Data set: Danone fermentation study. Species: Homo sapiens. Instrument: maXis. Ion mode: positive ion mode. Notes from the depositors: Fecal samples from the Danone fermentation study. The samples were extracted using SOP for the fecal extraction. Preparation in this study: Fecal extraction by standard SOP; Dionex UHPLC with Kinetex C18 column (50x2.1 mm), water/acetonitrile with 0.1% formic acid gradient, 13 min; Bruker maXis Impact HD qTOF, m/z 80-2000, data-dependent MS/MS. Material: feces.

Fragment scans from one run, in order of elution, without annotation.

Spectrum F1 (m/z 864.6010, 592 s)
101.093 : 7, 157.123 : 8, 175.132 : 10, 215.146 : 7, 244.165 : 7, 447.291 : 7,
487.341 : 6, 550.437 : 5, 699.492 : 7, 700.491 : 5, 794.605 : 5, 844.095 : 9,
860.583 : 15, 860.904 : 10, 860.950 : 10, 861.224 : 8, 861.265 : 8, 861.524 : 6,
861.606 : 6, 862.123 : 18, 862.619 : 25, 864.599 : 100

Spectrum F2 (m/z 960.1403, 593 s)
87.043 : 10, 117.090 : 4, 175.132 : 3, 447.288 : 3, 505.333 : 4, 563.380 : 4,
621.421 : 5, 679.460 : 6, 680.466 : 4, 737.500 : 6, 795.545 : 5, 853.578 : 3,
854.596 : 4, 936.642 : 6, 937.143 : 7, 937.643 : 5, 956.206 : 4, 956.694 : 3,
957.163 : 24, 957.669 : 26, 958.184 : 58, 960.144 : 100

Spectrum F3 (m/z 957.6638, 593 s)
87.043 : 56, 99.080 : 24, 117.089 : 22, 175.131 : 34, 447.291 : 16, 505.333 : 24,
563.377 : 44, 621.416 : 35, 679.463 : 38, 680.470 : 17, 737.496 : 45, 795.555 : 46,
853.587 : 41, 911.628 : 17, 936.634 : 36, 937.138 : 53, 937.634 : 27, 938.147 : 15,
954.696 : 23, 955.190 : 31, 955.686 : 27, 957.665 : 100

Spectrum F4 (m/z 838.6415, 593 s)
87.038 : 3, 117.090 : 5, 157.120 : 3, 233.175 : 4, 280.279 : 3, 337.100 : 3,
364.252 : 3, 496.844 : 3, 662.624 : 3, 677.478 : 3, 677.517 : 7, 782.873 : 4,
783.543 : 11, 783.876 : 21, 784.212 : 13, 784.537 : 7, 835.588 : 7, 836.066 : 5,
836.522 : 4, 836.575 : 4, 837.085 : 4, 838.638 : 100

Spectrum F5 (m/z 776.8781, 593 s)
81.030 : 34, 87.041 : 37, 99.080 : 49, 117.089 : 100, 157.120 : 31, 175.131 : 63,
233.174 : 32, 244.166 : 30, 363.916 : 39, 389.256 : 38, 409.267 : 43, 438.289 : 77,
447.290 : 57, 467.310 : 66, 496.833 : 43, 505.332 : 38, 525.351 : 42, 554.369 : 35,
563.376 : 49, 583.392 : 50, 679.462 : 58, 737.503 : 33

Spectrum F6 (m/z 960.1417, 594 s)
87.043 : 9, 117.091 : 4, 447.300 : 4, 503.317 : 3, 505.335 : 5, 563.375 : 3,
621.422 : 8, 679.461 : 6, 737.504 : 7, 738.512 : 3, 795.538 : 5, 853.592 : 4,
854.591 : 3, 911.637 : 4, 936.644 : 8, 937.137 : 9, 937.634 : 4, 957.162 : 22,
957.665 : 31, 958.010 : 3, 958.181 : 51, 960.142 : 100

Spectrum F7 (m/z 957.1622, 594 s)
87.043 : 50, 99.079 : 18, 117.090 : 30, 175.134 : 20, 203.130 : 25, 233.176 : 17,
505.331 : 35, 506.339 : 20, 563.370 : 29, 564.388 : 20, 621.420 : 41, 679.465 : 20,
737.506 : 40, 795.548 : 28, 796.545 : 22, 853.590 : 26, 911.631 : 26, 936.640 : 42,
937.142 : 41, 937.637 : 19, 954.699 : 28, 957.165 : 100

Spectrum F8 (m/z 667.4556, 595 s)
87.042 : 10, 99.078 : 6, 117.088 : 9, 157.120 : 4, 175.133 : 4, 185.122 : 7,
186.123 : 6, 227.810 : 4, 233.174 : 5, 244.163 : 6, 302.207 : 7, 305.869 : 5,
325.213 : 5, 365.135 : 5, 389.246 : 5, 437.798 : 5, 447.297 : 7, 525.353 : 6,
665.128 : 6, 665.457 : 9, 665.798 : 7, 667.456 : 100

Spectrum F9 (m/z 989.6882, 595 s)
87.044 : 4, 117.093 : 5, 273.186 : 4, 337.102 : 4, 505.343 : 3, 561.356 : 3,
677.432 : 3, 679.464 : 4, 737.504 : 4, 959.624 : 3, 960.663 : 2, 961.199 : 3,
962.174 : 2, 966.159 : 3, 966.642 : 3, 985.684 : 4, 985.733 : 4, 986.193 : 8,
986.699 : 6, 987.207 : 12, 987.717 : 20, 989.686 : 100

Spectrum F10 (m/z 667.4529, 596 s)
81.030 : 3, 99.078 : 5, 115.071 : 3, 117.090 : 5, 186.124 : 11, 233.174 : 4,
248.165 : 3, 305.867 : 5, 325.219 : 3, 331.218 : 3, 365.138 : 5, 408.257 : 3,
409.268 : 4, 438.278 : 4, 619.399 : 3, 663.930 : 3, 664.461 : 4, 665.135 : 10,
665.474 : 6, 665.548 : 3, 665.818 : 3, 667.456 : 100

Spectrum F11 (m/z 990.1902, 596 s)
99.079 : 4, 206.144 : 2, 233.174 : 3, 255.160 : 2, 371.239 : 2, 429.283 : 2,
563.391 : 2, 621.420 : 6, 679.471 : 3, 737.507 : 2, 795.560 : 3, 853.583 : 3,
903.126 : 2, 960.671 : 4, 961.167 : 4, 986.198 : 5, 986.694 : 4, 987.209 : 17,
987.713 : 18, 988.217 : 16, 988.683 : 56, 990.192 : 100

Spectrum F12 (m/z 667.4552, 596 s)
81.030 : 3, 87.044 : 3, 101.071 : 4, 117.091 : 10, 157.123 : 3, 175.133 : 6,
186.122 : 7, 215.143 : 6, 244.164 : 5, 267.180 : 6, 305.872 : 6, 325.223 : 3,
344.901 : 3, 365.139 : 3, 389.246 : 3, 438.292 : 3, 467.311 : 4, 505.338 : 3,
660.464 : 4, 665.765 : 3, 665.808 : 4, 667.457 : 100

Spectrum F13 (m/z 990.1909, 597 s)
87.043 : 3, 99.078 : 4, 101.094 : 2, 117.089 : 2, 233.172 : 3, 447.288 : 3,
563.386 : 2, 621.412 : 2, 737.501 : 3, 795.553 : 2, 853.583 : 2, 854.613 : 2,
960.657 : 2, 961.148 : 3, 978.666 : 2, 986.191 : 5, 986.722 : 2, 987.210 : 17,
987.716 : 16, 988.212 : 7, 988.683 : 27, 990.190 : 100

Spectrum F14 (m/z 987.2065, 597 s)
87.041 : 16, 115.072 : 26, 117.090 : 11, 157.120 : 11, 175.131 : 17, 447.293 : 19,
563.375 : 15, 622.424 : 12, 679.457 : 19, 737.511 : 18, 783.878 : 11, 853.581 : 26,
911.615 : 15, 912.639 : 11, 965.667 : 13, 969.663 : 12, 983.185 : 14, 983.745 : 15,
984.745 : 18, 985.222 : 11, 985.658 : 15, 987.204 : 100

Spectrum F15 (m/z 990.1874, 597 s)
117.090 : 3, 175.133 : 1, 505.343 : 2, 619.404 : 1, 621.429 : 2, 679.467 : 2,
737.502 : 2, 795.544 : 2, 796.552 : 2, 853.587 : 1, 969.672 : 3, 979.205 : 1,
986.200 : 5, 986.696 : 5, 987.119 : 1, 987.206 : 18, 987.617 : 1, 987.712 : 23,
988.212 : 13, 988.447 : 1, 988.676 : 28, 990.187 : 100

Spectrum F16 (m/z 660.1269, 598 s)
81.029 : 34, 99.077 : 29, 101.092 : 23, 117.090 : 62, 175.134 : 29, 186.120 : 35,
215.142 : 22, 247.827 : 23, 380.245 : 33, 389.250 : 25, 438.287 : 24, 445.274 : 19,
447.294 : 26, 467.308 : 27, 505.340 : 24, 506.342 : 18, 657.437 : 82, 657.498 : 31,
657.776 : 100, 658.111 : 28, 658.437 : 34, 658.495 : 23

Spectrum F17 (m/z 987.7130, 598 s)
87.043 : 16, 99.079 : 10, 117.088 : 17, 157.102 : 10, 175.133 : 20, 233.176 : 14,
389.247 : 10, 447.287 : 16, 505.336 : 15, 621.422 : 15, 622.417 : 15, 679.460 : 22,
737.497 : 23, 795.548 : 33, 853.587 : 17, 911.637 : 20, 912.629 : 12, 984.725 : 12,
985.218 : 10, 985.722 : 12, 986.195 : 35, 987.716 : 100

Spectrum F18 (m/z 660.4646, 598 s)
81.031 : 46, 101.098 : 30, 115.074 : 24, 117.090 : 79, 175.134 : 25, 233.175 : 45,
243.162 : 26, 247.827 : 54, 273.191 : 22, 302.211 : 35, 305.871 : 25, 313.198 : 24,
380.748 : 31, 390.251 : 23, 438.287 : 40, 447.293 : 38, 467.305 : 34, 505.332 : 51,
621.417 : 31, 657.443 : 100, 657.770 : 58, 658.129 : 39

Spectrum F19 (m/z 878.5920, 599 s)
157.124 : 11, 186.120 : 9, 365.128 : 9, 554.377 : 10, 583.900 : 9, 807.599 : 9,
855.599 : 13, 856.074 : 8, 856.112 : 8, 873.292 : 8, 873.919 : 10, 874.128 : 11,
874.607 : 19, 874.677 : 9, 875.101 : 13, 875.605 : 20, 875.692 : 9, 875.947 : 8,
876.126 : 20, 876.626 : 20, 876.730 : 7, 878.599 : 100

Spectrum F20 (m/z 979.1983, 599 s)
87.042 : 20, 115.075 : 13, 117.091 : 31, 175.132 : 31, 200.123 : 11, 244.167 : 14,
273.187 : 14, 273.696 : 11, 302.208 : 23, 349.251 : 10, 389.252 : 20, 418.286 : 14,
563.377 : 18, 737.510 : 14, 795.556 : 13, 974.662 : 30, 975.170 : 100, 975.663 : 50,
976.164 : 14, 976.664 : 11, 977.680 : 18, 979.202 : 10

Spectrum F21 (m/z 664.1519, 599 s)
81.030 : 47, 99.078 : 45, 117.091 : 100, 175.132 : 57, 186.124 : 62, 233.175 : 36,
247.829 : 76, 267.175 : 64, 286.861 : 39, 291.215 : 33, 302.207 : 31, 305.874 : 56,
313.197 : 38, 409.776 : 41, 438.292 : 41, 447.288 : 95, 467.315 : 41, 496.329 : 58,
505.337 : 57, 525.353 : 39, 563.367 : 37, 621.418 : 51

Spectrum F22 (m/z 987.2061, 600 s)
87.044 : 8, 99.078 : 5, 117.091 : 8, 159.136 : 4, 175.134 : 10, 360.252 : 4,
389.253 : 7, 447.292 : 5, 505.335 : 7, 563.377 : 6, 621.418 : 8, 679.458 : 7,
737.504 : 11, 795.546 : 9, 853.578 : 6, 854.592 : 5, 911.630 : 8, 965.677 : 4,
984.611 : 4, 984.718 : 10, 985.226 : 10, 987.207 : 100

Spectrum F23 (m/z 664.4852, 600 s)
99.079 : 50, 117.089 : 74, 175.135 : 55, 186.124 : 99, 215.144 : 62, 233.174 : 43,
244.167 : 57, 247.829 : 51, 267.178 : 87, 305.872 : 64, 325.219 : 50, 363.913 : 52,
380.752 : 56, 389.251 : 70, 409.271 : 57, 438.287 : 60, 447.291 : 47, 467.304 : 61,
503.323 : 44, 505.335 : 59, 563.378 : 59, 621.417 : 100

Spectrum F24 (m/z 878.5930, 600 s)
87.042 : 4, 157.118 : 8, 158.982 : 4, 175.132 : 5, 235.161 : 6, 525.356 : 7,
779.690 : 4, 783.872 : 5, 855.595 : 11, 856.116 : 11, 856.611 : 5, 857.618 : 5,
874.099 : 11, 874.617 : 11, 875.102 : 10, 875.569 : 5, 875.637 : 12, 876.123 : 35,
876.275 : 5, 876.627 : 28, 876.688 : 7, 878.599 : 100

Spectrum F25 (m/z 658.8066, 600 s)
87.043 : 43, 117.090 : 93, 137.107 : 39, 175.132 : 63, 186.123 : 40, 215.144 : 60,
233.174 : 59, 244.164 : 44, 247.830 : 85, 267.178 : 85, 273.186 : 52, 286.855 : 70,
389.249 : 100, 409.264 : 84, 438.291 : 63, 438.787 : 38, 447.293 : 61, 467.312 : 59,
467.811 : 68, 496.327 : 45, 563.371 : 52, 621.422 : 50

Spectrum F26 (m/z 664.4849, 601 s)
81.031 : 38, 87.042 : 35, 99.078 : 50, 117.089 : 100, 175.131 : 70, 186.123 : 39,
215.146 : 36, 233.175 : 53, 247.831 : 58, 267.178 : 77, 305.873 : 69, 325.218 : 45,
380.245 : 40, 389.251 : 95, 409.266 : 49, 447.293 : 80, 467.311 : 56, 467.814 : 40,
505.334 : 45, 563.380 : 57, 621.419 : 80, 660.461 : 36

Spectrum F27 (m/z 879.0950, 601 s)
99.081 : 7, 101.068 : 9, 117.089 : 7, 175.131 : 6, 186.120 : 5, 438.285 : 6,
582.398 : 7, 641.430 : 8, 699.465 : 6, 707.526 : 6, 748.520 : 6, 855.596 : 7,
856.088 : 12, 856.602 : 8, 874.591 : 10, 875.140 : 6, 875.622 : 16, 876.111 : 18,
876.619 : 30, 877.132 : 21, 877.293 : 5, 879.103 : 100

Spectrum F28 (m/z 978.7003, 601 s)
101.097 : 20, 117.089 : 36, 157.118 : 21, 175.131 : 19, 215.147 : 30, 233.175 : 25,
244.168 : 37, 273.187 : 24, 302.700 : 18, 331.214 : 19, 447.294 : 24, 621.416 : 24,
679.453 : 23, 680.467 : 18, 737.512 : 28, 853.586 : 21, 969.671 : 17, 974.660 : 67,
975.169 : 100, 975.680 : 45, 976.169 : 17, 976.667 : 21

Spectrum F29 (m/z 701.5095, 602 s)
185.119 : 5, 186.129 : 6, 231.158 : 5, 267.172 : 6, 282.747 : 5, 365.137 : 23,
371.245 : 7, 403.228 : 7, 409.264 : 10, 419.254 : 16, 439.207 : 6, 675.456 : 6,
697.556 : 15, 698.443 : 35, 698.562 : 16, 698.955 : 63, 699.329 : 6, 699.410 : 6,
699.485 : 48, 699.557 : 15, 699.980 : 48, 701.510 : 100

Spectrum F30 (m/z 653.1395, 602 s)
108.086 : 4, 115.073 : 3, 117.091 : 4, 137.107 : 3, 157.102 : 2, 157.124 : 4,
175.131 : 4, 186.128 : 2, 215.150 : 6, 233.172 : 3, 244.165 : 3, 337.105 : 100,
338.106 : 16, 339.117 : 4, 389.254 : 2, 505.328 : 3, 563.376 : 2, 649.425 : 2,
650.776 : 2, 651.554 : 3

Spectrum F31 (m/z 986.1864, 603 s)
87.042 : 65, 99.078 : 27, 117.089 : 33, 175.133 : 26, 447.296 : 41, 505.329 : 41,
563.380 : 61, 621.373 : 22, 621.419 : 78, 622.419 : 25, 679.459 : 60, 737.506 : 86,
738.506 : 47, 795.546 : 48, 796.544 : 36, 853.589 : 62, 911.628 : 43, 965.673 : 31,
966.155 : 41, 969.676 : 31, 983.699 : 22, 986.195 : 100

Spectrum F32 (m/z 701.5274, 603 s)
81.032 : 13, 235.154 : 8, 247.835 : 8, 357.078 : 12, 365.144 : 17, 368.908 : 8,
395.364 : 8, 498.348 : 12, 529.421 : 8, 609.862 : 8, 618.489 : 8, 647.381 : 10,
648.786 : 8, 667.801 : 8, 697.552 : 22, 698.456 : 66, 698.568 : 26, 698.906 : 12,
698.964 : 50, 699.475 : 100, 699.573 : 15, 699.975 : 37

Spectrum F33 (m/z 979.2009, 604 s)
87.043 : 47, 99.078 : 50, 101.096 : 59, 115.074 : 47, 117.089 : 94, 157.121 : 36,
159.136 : 36, 175.133 : 100, 203.127 : 35, 233.174 : 40, 244.166 : 46, 273.190 : 38,
302.209 : 50, 389.250 : 40, 487.326 : 37, 505.341 : 39, 563.388 : 36, 621.414 : 52,
679.463 : 55, 795.551 : 56, 911.625 : 35, 975.667 : 34

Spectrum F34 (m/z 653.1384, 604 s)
87.042 : 3, 99.078 : 5, 108.083 : 4, 117.091 : 5, 157.123 : 3, 166.132 : 2,
175.132 : 4, 215.151 : 5, 233.171 : 3, 244.170 : 3, 273.186 : 2, 291.222 : 3,
317.178 : 4, 337.104 : 100, 338.107 : 21, 339.112 : 2, 389.256 : 3, 407.296 : 2,
447.291 : 4, 649.406 : 3, 651.460 : 3, 651.515 : 3

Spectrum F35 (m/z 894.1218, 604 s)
87.042 : 14, 157.125 : 17, 243.975 : 11, 286.861 : 9, 337.109 : 11, 365.129 : 8,
401.311 : 11, 475.315 : 9, 487.332 : 10, 496.348 : 8, 628.805 : 9, 657.569 : 13,
667.791 : 9, 815.038 : 21, 815.556 : 10, 858.781 : 8, 890.623 : 10, 891.079 : 10,
891.159 : 21, 891.651 : 45, 892.288 : 14, 894.128 : 100

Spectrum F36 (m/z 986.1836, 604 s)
87.042 : 43, 99.079 : 22, 115.074 : 20, 117.089 : 31, 175.132 : 20, 233.174 : 16,
447.297 : 28, 505.333 : 33, 563.376 : 40, 621.415 : 35, 622.420 : 17, 679.463 : 45,
737.505 : 48, 738.507 : 15, 795.549 : 45, 796.543 : 16, 853.582 : 35, 911.630 : 24,
965.669 : 17, 966.166 : 20, 966.667 : 16, 986.186 : 100

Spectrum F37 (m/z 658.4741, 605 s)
99.077 : 31, 117.090 : 100, 175.132 : 51, 215.143 : 52, 233.175 : 49, 247.829 : 66,
248.163 : 37, 267.173 : 54, 305.872 : 36, 317.171 : 50, 342.223 : 36, 351.223 : 37,
380.244 : 36, 380.748 : 35, 409.267 : 73, 409.769 : 39, 438.290 : 49, 438.794 : 29,
447.293 : 32, 467.311 : 58, 496.331 : 48, 621.407 : 32

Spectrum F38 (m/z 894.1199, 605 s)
81.030 : 7, 101.075 : 7, 186.122 : 8, 200.119 : 6, 255.185 : 5, 337.092 : 8,
467.319 : 7, 646.473 : 6, 667.790 : 10, 771.541 : 6, 783.561 : 6, 784.225 : 9,
784.545 : 10, 802.517 : 6, 815.558 : 9, 865.934 : 7, 873.099 : 7, 891.136 : 19,
891.628 : 15, 891.682 : 11, 892.136 : 12, 894.122 : 100

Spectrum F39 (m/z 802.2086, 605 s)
87.044 : 14, 88.045 : 10, 117.091 : 23, 203.128 : 18, 229.145 : 13, 233.174 : 13,
286.993 : 9, 302.208 : 12, 325.110 : 10, 389.251 : 9, 452.279 : 9, 783.542 : 16,
783.889 : 19, 784.210 : 16, 784.541 : 19, 798.516 : 10, 799.574 : 19, 799.621 : 23,
800.274 : 10, 800.566 : 26, 800.637 : 16, 802.204 : 100

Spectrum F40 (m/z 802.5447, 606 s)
87.042 : 12, 99.079 : 10, 101.068 : 11, 186.116 : 7, 203.129 : 7, 229.141 : 8,
359.201 : 6, 479.974 : 6, 545.368 : 9, 667.453 : 7, 668.127 : 9, 718.710 : 6,
783.880 : 36, 784.208 : 14, 784.878 : 8, 798.620 : 7, 799.256 : 7, 799.522 : 6,
799.588 : 9, 800.553 : 17, 800.894 : 13, 802.541 : 100

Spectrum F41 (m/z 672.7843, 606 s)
87.041 : 15, 106.954 : 10, 295.857 : 10, 335.179 : 10, 457.371 : 10, 465.342 : 10,
563.372 : 13, 631.406 : 16, 632.668 : 10, 666.449 : 10, 668.136 : 11, 668.455 : 10,
668.791 : 26, 669.130 : 100, 669.427 : 45, 669.462 : 46, 669.517 : 12, 669.789 : 14,
669.943 : 71, 670.446 : 69, 670.954 : 23, 672.783 : 66

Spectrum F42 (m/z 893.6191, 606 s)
81.030 : 6, 87.044 : 10, 115.075 : 8, 131.036 : 9, 156.099 : 8, 157.123 : 8,
203.131 : 13, 288.181 : 6, 293.212 : 8, 315.866 : 6, 353.238 : 6, 641.463 : 7,
686.997 : 6, 724.544 : 13, 777.534 : 8, 783.878 : 12, 784.221 : 14, 891.138 : 22,
891.288 : 7, 891.650 : 15, 892.025 : 6, 893.620 : 100

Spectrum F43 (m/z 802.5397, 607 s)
87.041 : 27, 99.079 : 11, 159.141 : 9, 200.118 : 9, 295.854 : 10, 491.332 : 8,
496.337 : 9, 667.470 : 11, 678.981 : 8, 679.455 : 11, 783.549 : 18, 783.868 : 18,
784.205 : 7, 786.886 : 11, 799.260 : 14, 799.515 : 12, 799.577 : 31, 800.030 : 14,
800.558 : 25, 800.632 : 12, 800.886 : 46, 802.545 : 100

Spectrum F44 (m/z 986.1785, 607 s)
87.043 : 41, 117.090 : 20, 175.132 : 30, 389.253 : 18, 447.291 : 24, 505.334 : 26,
563.379 : 41, 621.412 : 29, 679.454 : 28, 680.455 : 23, 737.496 : 40, 795.543 : 49,
796.543 : 25, 853.584 : 25, 911.623 : 35, 912.635 : 17, 965.664 : 38, 966.149 : 29,
966.655 : 24, 983.697 : 22, 984.215 : 16, 986.180 : 100

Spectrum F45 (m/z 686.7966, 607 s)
185.116 : 10, 211.092 : 8, 233.172 : 10, 286.835 : 8, 365.144 : 12, 375.114 : 7,
429.292 : 9, 467.308 : 11, 519.874 : 7, 553.370 : 8, 667.458 : 24, 667.785 : 36,
668.120 : 21, 668.451 : 11, 677.447 : 10, 683.537 : 12, 683.626 : 7, 684.407 : 7,
684.466 : 15, 685.164 : 14, 686.800 : 100

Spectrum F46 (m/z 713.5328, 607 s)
87.044 : 12, 117.088 : 12, 141.055 : 8, 161.009 : 8, 204.156 : 11, 262.203 : 9,
273.168 : 11, 401.228 : 100, 402.231 : 31, 403.241 : 13, 432.283 : 9, 667.446 : 12,
667.785 : 9, 710.486 : 22, 710.601 : 9, 710.790 : 17, 711.148 : 22, 711.432 : 10,
711.483 : 48, 711.549 : 20, 711.812 : 31, 713.532 : 100

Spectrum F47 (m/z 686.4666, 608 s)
99.079 : 9, 117.090 : 7, 175.132 : 8, 215.145 : 11, 247.828 : 16, 273.187 : 8,
325.217 : 9, 379.240 : 7, 389.240 : 8, 400.263 : 7, 438.292 : 9, 447.300 : 7,
667.456 : 23, 667.800 : 11, 668.113 : 9, 679.472 : 7, 683.486 : 7, 683.835 : 7,
684.432 : 8, 684.475 : 10, 684.803 : 7, 686.458 : 100

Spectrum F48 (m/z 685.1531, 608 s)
99.080 : 68, 101.093 : 53, 115.073 : 50, 117.090 : 78, 233.175 : 44, 247.828 : 46,
273.192 : 56, 313.203 : 100, 365.125 : 58, 366.135 : 88, 383.271 : 42, 401.280 : 41,
496.341 : 45, 514.372 : 45, 583.398 : 76, 667.472 : 56, 668.111 : 51, 681.552 : 46,
682.486 : 46, 682.564 : 42, 683.431 : 70, 683.522 : 70

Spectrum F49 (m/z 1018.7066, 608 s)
87.039 : 7, 99.080 : 5, 177.122 : 4, 233.180 : 5, 389.233 : 4, 668.270 : 6,
679.474 : 5, 783.552 : 5, 783.863 : 5, 793.524 : 5, 988.648 : 6, 989.145 : 8,
989.682 : 21, 990.175 : 13, 990.689 : 6, 1004.235 : 5, 1009.685 : 5, 1015.236 : 19,
1016.008 : 5, 1016.202 : 19, 1016.713 : 14, 1018.712 : 100

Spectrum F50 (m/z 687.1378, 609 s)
117.089 : 12, 215.146 : 8, 280.870 : 4, 305.862 : 6, 317.891 : 4, 325.213 : 5,
398.285 : 5, 409.275 : 5, 438.287 : 4, 447.297 : 4, 496.331 : 4, 667.460 : 9,
667.804 : 8, 668.133 : 4, 668.461 : 6, 679.444 : 5, 683.443 : 6, 684.464 : 15,
685.147 : 7, 685.368 : 7, 685.435 : 73, 687.137 : 100

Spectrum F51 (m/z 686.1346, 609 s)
175.137 : 17, 186.124 : 13, 233.172 : 27, 247.834 : 17, 273.183 : 13, 337.111 : 17,
389.250 : 15, 445.278 : 14, 503.309 : 12, 505.331 : 16, 667.461 : 34, 667.792 : 44,
668.128 : 26, 672.472 : 11, 679.472 : 14, 680.463 : 13, 683.129 : 13, 683.457 : 17,
683.529 : 15, 684.461 : 19, 686.137 : 100

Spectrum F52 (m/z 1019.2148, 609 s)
87.043 : 8, 117.089 : 5, 175.132 : 7, 561.365 : 5, 892.705 : 4, 932.644 : 4,
979.692 : 4, 982.240 : 5, 989.680 : 11, 990.187 : 9, 1015.203 : 11, 1015.712 : 21,
1015.855 : 4, 1015.945 : 5, 1016.232 : 12, 1016.730 : 15, 1017.246 : 13, 1017.457 : 5,
1017.521 : 4, 1017.578 : 6, 1017.705 : 86, 1019.208 : 100

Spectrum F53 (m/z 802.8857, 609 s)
87.043 : 28, 115.073 : 17, 145.084 : 12, 197.112 : 9, 215.149 : 11, 229.143 : 15,
457.273 : 10, 467.316 : 10, 639.499 : 11, 738.540 : 12, 783.539 : 13, 783.868 : 18,
784.545 : 11, 799.518 : 12, 799.559 : 21, 799.620 : 30, 800.553 : 28, 800.635 : 20,
800.891 : 41, 801.051 : 13, 801.234 : 41, 802.882 : 100

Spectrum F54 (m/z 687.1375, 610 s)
81.029 : 4, 117.091 : 18, 157.107 : 4, 233.172 : 4, 267.180 : 8, 273.187 : 7,
291.216 : 4, 371.236 : 4, 447.297 : 5, 467.316 : 4, 554.366 : 6, 621.427 : 6,
667.451 : 6, 667.792 : 6, 679.450 : 4, 679.473 : 5, 684.449 : 4, 684.810 : 7,
685.151 : 7, 685.437 : 70, 685.549 : 10, 687.140 : 100

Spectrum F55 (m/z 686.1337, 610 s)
81.031 : 8, 87.045 : 8, 99.080 : 12, 117.091 : 21, 157.120 : 9, 200.123 : 9,
266.843 : 10, 305.869 : 9, 380.260 : 11, 389.250 : 11, 403.251 : 9, 447.292 : 14,
467.303 : 14, 496.344 : 15, 667.466 : 11, 679.469 : 22, 679.818 : 9, 683.417 : 14,
683.613 : 12, 684.505 : 10, 686.131 : 100

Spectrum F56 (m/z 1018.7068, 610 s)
99.080 : 4, 117.092 : 8, 159.132 : 3, 175.135 : 3, 255.168 : 3, 371.242 : 3,
563.388 : 3, 737.499 : 4, 967.657 : 3, 989.692 : 3, 990.157 : 4, 990.692 : 5,
1008.366 : 3, 1015.219 : 5, 1015.719 : 11, 1016.028 : 5, 1016.190 : 6, 1016.240 : 19,
1016.671 : 4, 1016.730 : 15, 1017.038 : 4, 1018.708 : 100

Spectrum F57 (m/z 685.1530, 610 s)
87.044 : 52, 95.086 : 38, 101.093 : 55, 157.121 : 66, 175.134 : 47, 186.119 : 62,
233.178 : 71, 287.185 : 49, 302.209 : 40, 325.222 : 100, 380.245 : 41, 387.252 : 42,
438.285 : 43, 445.280 : 41, 447.296 : 48, 467.309 : 46, 505.332 : 43, 661.458 : 44,
664.457 : 37, 667.449 : 36, 678.167 : 46, 683.461 : 38

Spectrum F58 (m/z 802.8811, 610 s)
81.030 : 6, 87.041 : 9, 117.090 : 6, 157.123 : 10, 175.134 : 9, 258.161 : 6,
273.973 : 6, 319.217 : 6, 467.318 : 8, 487.416 : 6, 783.878 : 8, 784.215 : 9,
799.529 : 7, 799.630 : 23, 800.248 : 7, 800.428 : 7, 800.476 : 7, 800.557 : 29,
800.647 : 12, 800.890 : 26, 801.225 : 30, 802.878 : 100

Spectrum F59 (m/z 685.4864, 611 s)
81.029 : 33, 87.043 : 46, 117.089 : 71, 157.122 : 45, 175.131 : 61, 186.126 : 100,
215.147 : 80, 233.182 : 61, 244.159 : 47, 267.177 : 89, 273.185 : 58, 302.201 : 42,
305.877 : 54, 313.203 : 47, 341.236 : 34, 343.898 : 33, 380.748 : 43, 447.286 : 46,
466.295 : 38, 563.392 : 33, 683.410 : 34, 683.471 : 87

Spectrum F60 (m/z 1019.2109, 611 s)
175.125 : 3, 233.175 : 3, 313.194 : 4, 447.296 : 4, 503.324 : 3, 563.371 : 5,
680.463 : 3, 737.504 : 3, 738.507 : 3, 793.522 : 3, 795.557 : 4, 911.582 : 3,
989.693 : 3, 990.206 : 5, 1015.221 : 10, 1015.717 : 10, 1016.229 : 15, 1016.733 : 17,
1017.232 : 7, 1017.600 : 4, 1017.702 : 58, 1019.209 : 100
